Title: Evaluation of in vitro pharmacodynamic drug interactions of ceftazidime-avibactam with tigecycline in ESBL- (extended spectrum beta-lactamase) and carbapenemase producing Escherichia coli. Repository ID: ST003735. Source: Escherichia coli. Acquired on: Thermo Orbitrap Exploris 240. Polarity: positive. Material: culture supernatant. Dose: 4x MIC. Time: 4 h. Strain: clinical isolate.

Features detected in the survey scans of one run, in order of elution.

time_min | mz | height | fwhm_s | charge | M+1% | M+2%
2.49 | 505.229 | 6.9e5 | 19 | 1 | 30 | -
2.51 | 245.194 | 3.1e6 | 20 | - | - | -
2.51 | 245.179 | 3.0e6 | 14 | - | - | -
2.51 | 560.401 | 1.8e6 | 23 | 1 | 37 | -
2.51 | 118.122 | 1.6e6 | 7 | - | - | -
2.51 | 360.213 | 1.4e6 | 98 | - | - | -
2.51 | 558.386 | 1.3e6 | 18 | - | - | -
2.51 | 573.405 | 1.0e6 | 11 | - | - | -
2.51 | 209.128 | 8.3e5 | 20 | - | - | -
2.51 | 576.396 | 7.2e5 | 15 | - | - | -
2.51 | 245.201 | 5.6e5 | 9 | - | - | -
2.51 | 153.102 | 5.3e5 | 15 | - | - | -
2.52 | 132.102 | 5.3e6 | 9 | - | - | -
2.52 | 657.396 | 1.6e6 | 19 | - | - | -
2.52 | 461.273 | 1.3e6 | 16 | 1 | 31 | -
2.52 | 245.133 | 9.7e5 | 13 | - | - | -
2.52 | 477.247 | 8.6e5 | 12 | - | - | -
2.52 | 445.302 | 7.6e5 | 15 | - | - | -
2.52 | 435.257 | 6.2e5 | 14 | - | - | -
2.54 | 251.141 | 1.6e6 | 37 | - | - | -
2.54 | 89.042 | 9.6e5 | 6 | - | - | -
2.54 | 590.354 | 6.9e5 | 13 | - | - | -
2.54 | 877.574 | 5.1e5 | 13 | 1 | 61 | -
2.56 | 392.193 | 1.4e6 | 7 | 1 | 26 | -
2.56 | 574.417 | 1.2e6 | 13 | 1 | 36 | -
2.56 | 580.382 | 7.3e5 | 10 | 1 | 57 | -
2.57 | 132.102 | 5.8e6 | 16 | - | - | -
2.57 | 137.046 | 3.4e6 | 3 | - | - | -
2.57 | 227.139 | 3.1e6 | 15 | 1 | 18 | 23
2.57 | 851.558 | 5.4e5 | 10 | 1 | 84 | -
2.59 | 268.129 | 3.3e6 | 8 | 1 | 13 | -
2.59 | 740.491 | 2.2e6 | 13 | 1 | 40 | -
2.59 | 331.242 | 1.4e6 | 16 | - | - | -
2.59 | 566.365 | 1.1e6 | 16 | 1 | 32 | -
2.59 | 658.457 | 6.8e5 | 17 | - | - | -
2.60 | 94.065 | 8.4e5 | 7 | - | - | -
2.60 | 228.417 | 7.8e5 | 23 | - | - | -
2.60 | 258.145 | 7.8e5 | 16 | - | - | -
2.62 | 306.108 | 1.1e6 | 7 | - | - | -
2.62 | 468.245 | 9.6e5 | 15 | - | - | -
2.63 | 251.159 | 1.7e6 | 33 | - | - | -
2.63 | 715.422 | 8.8e5 | 19 | 1 | 54 | -
2.63 | 328.208 | 7.9e5 | 22 | - | - | -
2.63 | 62.788 | 5.3e5 | 14 | - | - | -
2.65 | 578.365 | 3.5e6 | 24 | 1 | 27 | -
2.65 | 441.298 | 2.4e6 | 24 | - | - | -
2.65 | 328.213 | 1.2e6 | 6 | - | - | -
2.65 | 366.179 | 9.8e5 | 20 | - | - | -
2.65 | 87.100 | 8.6e5 | 11 | - | - | -
2.65 | 245.199 | 7.9e5 | 21 | - | - | -
2.65 | 498.328 | 7.0e5 | 9 | - | - | -
2.65 | 288.098 | 6.7e5 | 8 | - | - | -
2.65 | 251.097 | 5.5e5 | 25 | - | - | -
2.65 | 245.170 | 5.2e5 | 16 | - | - | -
2.68 | 766.506 | 2.4e6 | 15 | 1 | 44 | -
2.68 | 183.113 | 1.6e6 | 15 | - | - | -
2.68 | 385.280 | 6.7e5 | 12 | - | - | -
2.70 | 293.113 | 3.1e6 | 11 | 1 | 16 | -
2.70 | 287.160 | 1.9e6 | 43 | - | - | -
2.70 | 644.441 | 1.0e6 | 35 | - | - | -
2.70 | 627.370 | 6.8e5 | 9 | - | - | -
2.70 | 259.111 | 6.4e5 | 10 | - | - | -
2.70 | 677.420 | 5.4e5 | 13 | - | - | -
2.71 | 457.229 | 2.4e6 | 12 | 1 | 25 | -
2.71 | 329.220 | 1.9e6 | 18 | - | - | -
2.71 | 115.086 | 6.0e5 | 14 | - | - | -
2.73 | 229.118 | 5.2e6 | 14 | 1 | 15 | -
2.73 | 70.064 | 2.3e6 | 30 | 1 | 8 | -
2.73 | 169.133 | 9.0e5 | 13 | - | - | -
2.73 | 530.318 | 5.2e5 | 20 | - | - | -
2.74 | 90.055 | 1.9e6 | 138 | - | - | -
2.74 | 166.072 | 9.4e5 | 3 | - | - | -
2.76 | 521.224 | 1.1e6 | 9 | - | - | -
2.76 | 657.443 | 8.8e5 | 18 | - | - | -
2.77 | 643.438 | 2.8e6 | 37 | - | - | -
2.77 | 556.370 | 2.0e6 | 38 | - | - | -
2.79 | 326.171 | 1.3e6 | 20 | 1 | 24 | -
2.79 | 539.318 | 8.8e5 | 23 | - | - | -
2.79 | 653.386 | 7.8e5 | 19 | 1 | 30 | -
2.79 | 163.123 | 6.9e5 | 7 | - | - | -
2.79 | 180.149 | 5.6e5 | 8 | - | - | -
2.79 | 251.136 | 5.2e5 | 20 | - | - | -
2.80 | 360.195 | 4.8e6 | 13 | - | - | -
2.82 | 61.040 | 1.3e6 | 7 | - | - | -
2.82 | 251.143 | 1.2e6 | 8 | - | - | -
2.82 | 328.213 | 1.1e6 | 5 | - | - | -
2.84 | 254.117 | 9.2e5 | 24 | 1 | 25 | -
2.84 | 156.113 | 6.4e5 | 5 | - | - | -
2.84 | 594.385 | 5.2e5 | 12 | 1 | 55 | -
2.85 | 120.081 | 1.8e6 | 9 | - | - | -
2.85 | 361.199 | 1.0e6 | 12 | - | - | -
2.85 | 183.149 | 7.9e5 | 18 | - | - | -
2.85 | 578.318 | 6.0e5 | 9 | 1 | 40 | -
2.85 | 280.167 | 5.3e5 | 12 | - | - | -
2.85 | 489.201 | 5.2e5 | 15 | - | - | -
2.85 | 687.410 | 4.9e5 | 16 | - | - | -
2.87 | 132.102 | 4.8e6 | 12 | - | - | -
2.87 | 252.147 | 2.9e6 | 53 | - | - | -
2.87 | 124.039 | 1.2e6 | 16 | - | - | -
2.87 | 749.407 | 8.8e5 | 11 | 1 | 54 | -
2.88 | 306.108 | 1.6e6 | 7 | - | - | -
2.88 | 253.157 | 1.3e6 | 38 | - | - | -
2.88 | 156.113 | 9.9e5 | 6 | - | - | -
2.88 | 288.098 | 8.9e5 | 6 | - | - | -
2.88 | 307.111 | 6.3e5 | 7 | - | - | -
2.88 | 272.139 | 6.2e5 | 12 | - | - | -
2.90 | 554.282 | 6.7e5 | 14 | 1 | 28 | -
2.91 | 104.107 | 2.7e6 | 5 | - | - | -
2.91 | 558.328 | 2.0e6 | 18 | 1 | 34 | -
2.91 | 247.119 | 1.4e6 | 18 | - | - | -
2.91 | 251.161 | 7.7e5 | 21 | - | - | -
2.91 | 818.501 | 5.4e5 | 11 | 1 | 61 | -
2.91 | 554.318 | 5.3e5 | 21 | - | - | -
2.93 | 251.157 | 1.9e6 | 33 | - | - | -
2.93 | 721.387 | 1.6e6 | 16 | 1 | 34 | -
2.93 | 378.213 | 1.3e6 | 21 | 1 | 23 | -
2.93 | 231.162 | 1.1e6 | 11 | - | - | -
2.93 | 151.086 | 5.1e5 | 10 | - | - | -
2.94 | 229.147 | 1.0e6 | 17 | - | - | -
2.94 | 721.449 | 8.4e5 | 13 | - | - | -
2.94 | 741.428 | 7.7e5 | 10 | 1 | 44 | -
2.94 | 164.070 | 7.6e5 | 13 | - | - | -
2.96 | 231.162 | 1.3e6 | 20 | - | - | -
2.96 | 701.407 | 1.2e6 | 21 | 1 | 39 | -
2.96 | 241.105 | 1.1e6 | 9 | - | - | -
2.97 | 644.376 | 1.4e6 | 10 | 1 | 32 | -
2.97 | 292.129 | 5.4e5 | 6 | - | - | -
3.00 | 240.102 | 6.0e6 | 11 | - | - | -
3.00 | 408.249 | 5.6e6 | 12 | 1 | 22 | 3
3.00 | 350.207 | 5.1e6 | 12 | 1 | 17 | -
3.00 | 261.090 | 3.5e6 | 18 | - | - | -
3.00 | 120.081 | 3.0e6 | 17 | 1 | 12 | -
3.00 | 173.128 | 9.0e5 | 27 | - | - | -
3.00 | 245.128 | 9.0e5 | 10 | 1 | 18 | -
3.00 | 735.391 | 7.3e5 | 13 | 1 | 48 | -
3.00 | 206.117 | 6.6e5 | 10 | - | - | -
3.02 | 445.302 | 2.4e6 | 13 | 1 | 25 | -
3.02 | 622.380 | 1.9e6 | 11 | 1 | 31 | -
3.02 | 209.128 | 8.1e5 | 18 | - | - | -
3.02 | 699.391 | 8.0e5 | 23 | - | - | -
3.02 | 235.144 | 7.4e5 | 13 | - | - | -
3.02 | 719.433 | 6.6e5 | 13 | 1 | 50 | -
3.02 | 416.215 | 6.6e5 | 9 | - | - | -
3.02 | 128.070 | 6.0e5 | 30 | - | - | -
3.04 | 285.134 | 3.5e6 | 18 | 1 | 17 | -
3.04 | 120.065 | 1.5e6 | 122 | - | - | -
3.04 | 85.076 | 1.2e6 | 8 | - | - | -
3.04 | 362.211 | 1.0e6 | 11 | - | - | -
3.04 | 607.381 | 8.6e5 | 26 | - | - | -
3.04 | 513.268 | 7.5e5 | 14 | 1 | 34 | -
3.04 | 580.370 | 7.1e5 | 11 | 1 | 44 | -
3.04 | 658.379 | 7.0e5 | 6 | 1 | 28 | -
3.04 | 526.274 | 6.9e5 | 14 | - | - | -
3.04 | 266.151 | 6.8e5 | 9 | - | - | -
3.04 | 358.143 | 5.2e5 | 18 | - | - | -
3.05 | 624.396 | 5.1e5 | 13 | - | - | -
3.07 | 521.173 | 9.5e5 | 11 | - | - | -
3.07 | 265.147 | 8.8e5 | 9 | - | - | -
3.07 | 493.227 | 5.6e5 | 21 | - | - | -
3.08 | 525.270 | 2.4e6 | 16 | - | - | -
3.08 | 556.333 | 1.0e6 | 16 | - | - | -
3.08 | 189.102 | 7.8e5 | 10 | - | - | -
3.08 | 219.149 | 5.4e5 | 15 | - | - | -
3.11 | 319.205 | 5.7e5 | 48 | - | - | -
3.14 | 287.171 | 3.8e6 | 10 | 1 | 16 | -
3.16 | 396.195 | 1.7e6 | 12 | 1 | 24 | -
3.16 | 229.160 | 1.2e6 | 35 | - | - | -
3.16 | 229.147 | 1.1e6 | 24 | - | - | -
3.16 | 429.282 | 1.0e6 | 13 | 1 | 25 | -
3.16 | 453.216 | 5.7e5 | 11 | 1 | 40 | -
3.16 | 227.125 | 5.2e5 | 10 | - | - | -
3.17 | 415.255 | 1.6e6 | 37 | - | - | -
3.17 | 342.213 | 1.0e6 | 14 | - | - | -
3.19 | 273.144 | 5.0e5 | 56 | - | - | -
3.20 | 229.164 | 6.3e5 | 24 | - | - | -
3.22 | 84.081 | 7.6e5 | 22 | - | - | -
3.25 | 132.102 | 5.5e6 | 6 | - | - | -
3.25 | 231.162 | 1.2e6 | 4 | - | - | -
3.25 | 619.344 | 8.8e5 | 14 | 1 | 31 | -
3.27 | 487.312 | 9.2e5 | 20 | 1 | 35 | -
3.28 | 313.154 | 9.1e5 | 10 | - | - | -
3.28 | 425.276 | 5.0e5 | 25 | - | - | -
3.30 | 227.175 | 1.1e6 | 15 | - | - | -
3.30 | 641.422 | 9.1e5 | 19 | - | - | -
3.30 | 249.090 | 9.1e5 | 15 | - | - | -
3.31 | 132.102 | 5.4e6 | 4 | - | - | -
3.33 | 185.128 | 1.2e6 | 16 | - | - | -
3.34 | 556.370 | 2.8e6 | 13 | 1 | 35 | -
3.34 | 305.149 | 1.6e6 | 13 | 1 | 15 | -
3.36 | 70.065 | 3.7e6 | 26 | - | - | -
3.36 | 266.044 | 6.1e5 | 9 | - | - | -
3.36 | 724.353 | 6.0e5 | 10 | - | - | -
3.37 | 186.087 | 3.6e6 | 8 | 1 | 7 | -
3.37 | 644.442 | 8.8e5 | 20 | - | - | -
3.39 | 120.081 | 1.4e6 | 15 | - | - | -
3.39 | 655.438 | 7.0e5 | 13 | - | - | -
3.40 | 346.233 | 1.7e6 | 23 | 1 | 18 | -
3.40 | 417.216 | 9.0e5 | 19 | 1 | 27 | -
3.42 | 643.438 | 2.3e6 | 19 | - | - | -
3.44 | 297.126 | 4.7e6 | 16 | 1 | 15 | 6
3.44 | 726.369 | 1.1e6 | 8 | - | - | -
3.44 | 460.263 | 9.1e5 | 49 | - | - | -
3.44 | 584.322 | 5.5e5 | 19 | 1 | 37 | -
3.45 | 413.276 | 2.9e6 | 25 | 1 | 27 | -
3.47 | 213.160 | 2.6e6 | 39 | - | - | -
3.47 | 445.302 | 1.1e6 | 16 | 1 | 31 | -
3.51 | 534.422 | 1.4e6 | 8 | 1 | 25 | -
3.51 | 318.229 | 1.1e6 | 16 | - | - | -
3.51 | 207.207 | 1.0e6 | 8 | - | - | -
3.51 | 619.474 | 7.6e5 | 8 | - | - | -
3.51 | 435.354 | 7.4e5 | 8 | - | - | -
3.51 | 438.373 | 7.2e5 | 8 | - | - | -
3.54 | 317.220 | 8.2e5 | 16 | - | - | -
3.54 | 605.459 | 5.0e5 | 7 | - | - | -
3.56 | 437.369 | 3.2e6 | 8 | - | - | -
3.56 | 459.260 | 3.0e6 | 52 | - | - | -
3.56 | 259.165 | 9.3e5 | 19 | - | - | -
3.56 | 105.104 | 6.2e5 | 20 | - | - | -
3.56 | 647.433 | 5.0e5 | 19 | - | - | -
3.57 | 231.158 | 1.2e6 | 8 | - | - | -
3.57 | 551.338 | 8.5e5 | 18 | - | - | -
3.57 | 229.148 | 7.0e5 | 12 | - | - | -
3.57 | 364.186 | 6.3e5 | 12 | - | - | -
3.59 | 70.065 | 3.8e6 | 13 | - | - | -
3.59 | 542.391 | 1.2e6 | 7 | - | - | -
3.59 | 245.128 | 1.0e6 | 13 | - | - | -
3.59 | 73.084 | 5.9e5 | 5 | - | - | -
3.59 | 156.077 | 5.8e5 | 16 | - | - | -
3.61 | 171.149 | 4.1e6 | 20 | - | - | -
3.61 | 399.260 | 4.1e6 | 20 | - | - | -
3.61 | 578.355 | 1.4e6 | 32 | 1 | 40 | -
3.61 | 104.109 | 9.6e5 | 9 | - | - | -
3.61 | 617.422 | 5.6e5 | 11 | - | - | -
3.61 | 138.091 | 5.2e5 | 9 | - | - | -
3.62 | 550.334 | 2.8e6 | 19 | - | - | -
3.62 | 651.407 | 2.6e6 | 12 | 1 | 36 | -
3.62 | 566.354 | 2.6e6 | 13 | 1 | 34 | -
3.62 | 302.207 | 1.9e6 | 20 | - | - | -
3.62 | 557.401 | 1.9e6 | 16 | 1 | 23 | -
3.62 | 121.065 | 1.5e6 | 8 | - | - | -
3.62 | 532.370 | 1.3e6 | 15 | 1 | 31 | -
3.62 | 229.097 | 1.1e6 | 12 | - | - | -
3.62 | 653.420 | 9.5e5 | 18 | - | - | -
3.62 | 87.100 | 7.4e5 | 20 | - | - | -
3.62 | 281.099 | 7.2e5 | 14 | - | - | -
3.62 | 570.303 | 6.2e5 | 14 | - | - | -
3.64 | 185.165 | 4.1e6 | 32 | - | - | -
3.64 | 354.179 | 1.6e6 | 20 | - | - | -
3.64 | 316.235 | 6.3e5 | 7 | - | - | -
3.65 | 247.144 | 2.3e6 | 12 | 1 | 19 | -
3.65 | 497.242 | 1.5e6 | 12 | 1 | 32 | -
3.65 | 400.263 | 1.1e6 | 17 | - | - | -
3.67 | 231.179 | 3.9e6 | 6 | 1 | 16 | 73
3.67 | 72.079 | 3.0e6 | 14 | - | - | -
3.67 | 338.205 | 2.5e6 | 20 | 1 | 22 | -
3.67 | 270.185 | 1.6e6 | 13 | - | - | -
3.67 | 564.338 | 1.4e6 | 18 | 1 | 43 | -
3.67 | 231.123 | 1.3e6 | 5 | - | - | -
3.67 | 238.138 | 1.2e6 | 45 | - | - | -
3.67 | 219.149 | 1.2e6 | 13 | - | - | -
3.67 | 629.422 | 9.8e5 | 15 | 1 | 41 | -
3.67 | 358.173 | 8.6e5 | 10 | - | - | -
3.67 | 231.155 | 6.8e5 | 15 | - | - | -
3.67 | 548.392 | 5.0e5 | 18 | - | - | -
3.68 | 232.167 | 5.5e6 | 24 | 1 | 12 | -
3.68 | 482.297 | 1.3e6 | 23 | - | - | -
3.68 | 236.116 | 9.3e5 | 30 | - | - | -
3.68 | 585.407 | 9.3e5 | 9 | 1 | 37 | -
3.68 | 462.246 | 9.2e5 | 18 | - | - | -
3.70 | 120.081 | 1.6e6 | 18 | - | - | -
3.70 | 261.123 | 5.9e5 | 14 | - | - | -
3.70 | 186.168 | 5.7e5 | 22 | - | - | -
3.70 | 598.323 | 5.2e5 | 14 | - | - | -
3.71 | 461.333 | 6.3e5 | 16 | - | - | -
3.71 | 374.147 | 5.7e5 | 11 | - | - | -
3.73 | 231.162 | 5.0e6 | 28 | - | - | -
3.73 | 271.189 | 3.1e6 | 13 | 1 | 9 | -
3.73 | 112.087 | 2.9e6 | 10 | - | - | -
3.73 | 769.539 | 5.0e5 | 7 | - | - | -
3.75 | 723.391 | 1.0e6 | 16 | 1 | 41 | -
3.75 | 228.418 | 7.7e5 | 7 | - | - | -
3.75 | 69.070 | 5.7e5 | 8 | - | - | -
3.76 | 231.176 | 5.7e6 | 21 | 1 | 10 | -
3.76 | 270.200 | 1.5e6 | 12 | - | - | -
3.76 | 270.205 | 7.2e5 | 12 | - | - | -
3.78 | 87.100 | 1.0e6 | 7 | - | - | -
3.78 | 200.128 | 9.0e5 | 15 | - | - | -
3.78 | 556.333 | 6.1e5 | 16 | - | - | -
3.79 | 491.286 | 6.4e6 | 20 | 1 | 29 | 5
3.79 | 639.419 | 1.2e6 | 10 | - | - | -
3.81 | 461.242 | 3.6e6 | 20 | - | - | -
3.81 | 385.244 | 3.5e6 | 16 | - | - | -
3.81 | 548.365 | 7.2e5 | 25 | - | - | -
3.82 | 342.250 | 8.0e5 | 12 | 1 | 32 | -
3.82 | 562.380 | 6.2e5 | 22 | 1 | 45 | -
3.82 | 196.097 | 6.2e5 | 20 | - | - | -
3.82 | 560.328 | 5.6e5 | 18 | - | - | -
3.84 | 86.095 | 1.1e6 | 20 | - | - | -
3.84 | 279.133 | 7.2e5 | 17 | - | - | -
3.84 | 209.128 | 6.9e5 | 15 | - | - | -
3.84 | 259.129 | 6.0e5 | 19 | - | - | -
3.84 | 352.163 | 5.5e5 | 14 | - | - | -
3.84 | 555.386 | 5.0e5 | 23 | - | - | -
3.85 | 386.248 | 7.7e5 | 13 | - | - | -
3.88 | 613.391 | 5.0e5 | 17 | - | - | -
3.90 | 221.092 | 4.1e6 | 18 | 1 | 14 | -
3.90 | 493.229 | 1.8e6 | 19 | 1 | 30 | -
3.90 | 265.145 | 6.4e5 | 6 | - | - | -
3.92 | 627.407 | 1.5e6 | 11 | 1 | 41 | -
3.92 | 271.176 | 1.1e6 | 18 | - | - | -
3.92 | 221.103 | 8.5e5 | 22 | - | - | -
3.92 | 231.124 | 5.9e5 | 11 | - | - | -
3.95 | 160.133 | 3.0e6 | 21 | 1 | 12 | -
3.95 | 426.202 | 1.5e6 | 26 | 1 | 38 | -
3.95 | 779.512 | 8.1e5 | 14 | 1 | 42 | -
3.96 | 131.118 | 2.1e6 | 18 | 1 | 9 | -
3.96 | 542.354 | 1.8e6 | 17 | 1 | 26 | -
3.96 | 272.199 | 6.6e5 | 4 | - | - | -
3.96 | 303.191 | 5.4e5 | 17 | - | - | -
3.96 | 330.166 | 5.1e5 | 30 | - | - | -
3.98 | 120.081 | 2.0e6 | 12 | - | - | -
3.98 | 639.405 | 5.8e5 | 15 | 1 | 54 | -
4.01 | 380.218 | 6.3e5 | 15 | - | - | -
4.02 | 229.107 | 8.9e5 | 6 | - | - | -
4.05 | 120.081 | 3.1e6 | 5 | - | - | -
4.08 | 576.341 | 1.3e6 | 14 | 1 | 28 | -
4.08 | 442.266 | 1.3e6 | 22 | 1 | 26 | -
4.08 | 348.195 | 1.0e6 | 15 | - | - | -
4.10 | 295.176 | 2.4e6 | 20 | - | - | -
4.10 | 137.046 | 2.4e6 | 5 | - | - | -
4.10 | 84.081 | 6.4e5 | 12 | - | - | -
4.10 | 127.123 | 6.0e5 | 11 | - | - | -
4.10 | 454.266 | 5.9e5 | 19 | 1 | 37 | -
4.11 | 532.310 | 1.3e6 | 26 | 1 | 32 | -
4.11 | 132.104 | 1.2e6 | 9 | - | - | -
4.11 | 76.039 | 5.6e5 | 25 | - | - | -
4.13 | 70.064 | 4.2e6 | 13 | - | - | -
4.13 | 738.475 | 2.9e6 | 19 | 1 | 37 | -
4.13 | 339.166 | 2.7e6 | 19 | 1 | 22 | -
4.13 | 510.266 | 1.8e6 | 9 | 1 | 21 | -
4.13 | 512.334 | 8.5e5 | 18 | - | - | -
4.13 | 269.088 | 6.2e5 | 8 | - | - | -
4.15 | 229.147 | 5.4e6 | 11 | - | - | -
4.15 | 497.235 | 3.0e6 | 9 | - | - | -
4.15 | 229.144 | 2.9e6 | 8 | - | - | -
4.15 | 229.172 | 9.0e5 | 5 | - | - | -
4.15 | 531.220 | 7.5e5 | 8 | - | - | -
4.15 | 392.192 | 7.0e5 | 10 | - | - | -
4.15 | 431.229 | 6.3e5 | 11 | - | - | -
4.15 | 554.354 | 5.8e5 | 28 | - | - | -
4.15 | 297.155 | 5.7e5 | 7 | - | - | -
4.16 | 72.081 | 3.2e6 | 27 | - | - | -
4.18 | 150.058 | 2.8e6 | 175 | - | - | -
4.18 | 751.506 | 1.6e6 | 15 | 1 | 45 | -
4.18 | 244.192 | 5.7e5 | 9 | - | - | -
4.19 | 548.284 | 9.4e5 | 26 | - | - | -
4.19 | 498.238 | 6.6e5 | 9 | - | - | -
4.21 | 265.138 | 1.4e6 | 16 | - | - | -
4.22 | 635.412 | 3.6e6 | 17 | 1 | 40 | -
4.22 | 264.146 | 2.8e6 | 16 | - | - | -
4.26 | 229.168 | 1.4e6 | 11 | - | - | -
4.26 | 656.365 | 7.8e5 | 18 | - | - | -
4.26 | 273.155 | 5.0e5 | 22 | - | - | -
4.26 | 171.113 | 5.0e5 | 34 | - | - | -
4.27 | 70.064 | 6.5e6 | 7 | 1 | 8 | -
4.27 | 229.109 | 2.4e6 | 19 | 1 | 16 | -
4.27 | 416.215 | 1.3e6 | 13 | - | - | -
4.27 | 267.110 | 8.7e5 | 14 | - | - | -
4.27 | 561.300 | 6.9e5 | 23 | - | - | -
4.29 | 74.071 | 5.1e6 | 8 | - | - | -
4.29 | 583.392 | 1.8e6 | 7 | - | - | -
4.29 | 432.189 | 1.2e6 | 10 | - | - | -
4.29 | 467.297 | 1.1e6 | 7 | - | - | -
4.29 | 285.120 | 4.9e5 | 16 | - | - | -
4.30 | 229.200 | 2.8e6 | 13 | - | - | -
4.30 | 229.140 | 1.7e6 | 13 | - | - | -
4.30 | 185.165 | 7.8e5 | 6 | - | - | -
4.30 | 229.246 | 6.9e5 | 20 | - | - | -
4.32 | 183.149 | 2.1e6 | 28 | - | - | -
4.32 | 669.396 | 9.2e5 | 10 | 1 | 34 | -
4.32 | 611.375 | 5.7e5 | 29 | - | - | -
4.33 | 251.137 | 2.0e6 | 23 | - | - | -
4.33 | 587.386 | 1.5e6 | 7 | - | - | -
4.33 | 228.417 | 1.2e6 | 16 | - | - | -
4.33 | 624.386 | 8.0e5 | 10 | - | - | -
4.33 | 543.361 | 7.0e5 | 9 | - | - | -
4.33 | 265.145 | 6.4e5 | 23 | - | - | -
4.33 | 558.313 | 5.9e5 | 16 | - | - | -
4.35 | 457.302 | 2.7e6 | 37 | - | - | -
4.35 | 540.322 | 1.7e6 | 22 | - | - | -
4.35 | 132.098 | 7.2e5 | 13 | - | - | -
4.36 | 346.233 | 6.4e5 | 11 | - | - | -
4.38 | 232.162 | 9.2e5 | 18 | - | - | -
4.38 | 562.326 | 5.7e5 | 15 | - | - | -
4.38 | 657.417 | 4.9e5 | 15 | - | - | -
4.40 | 539.318 | 6.1e6 | 23 | - | - | -
4.40 | 229.166 | 2.7e6 | 14 | - | - | -
4.40 | 607.380 | 9.7e5 | 9 | 1 | 29 | -
4.40 | 578.321 | 9.4e5 | 26 | - | - | -
4.41 | 229.170 | 1.7e6 | 12 | - | - | -
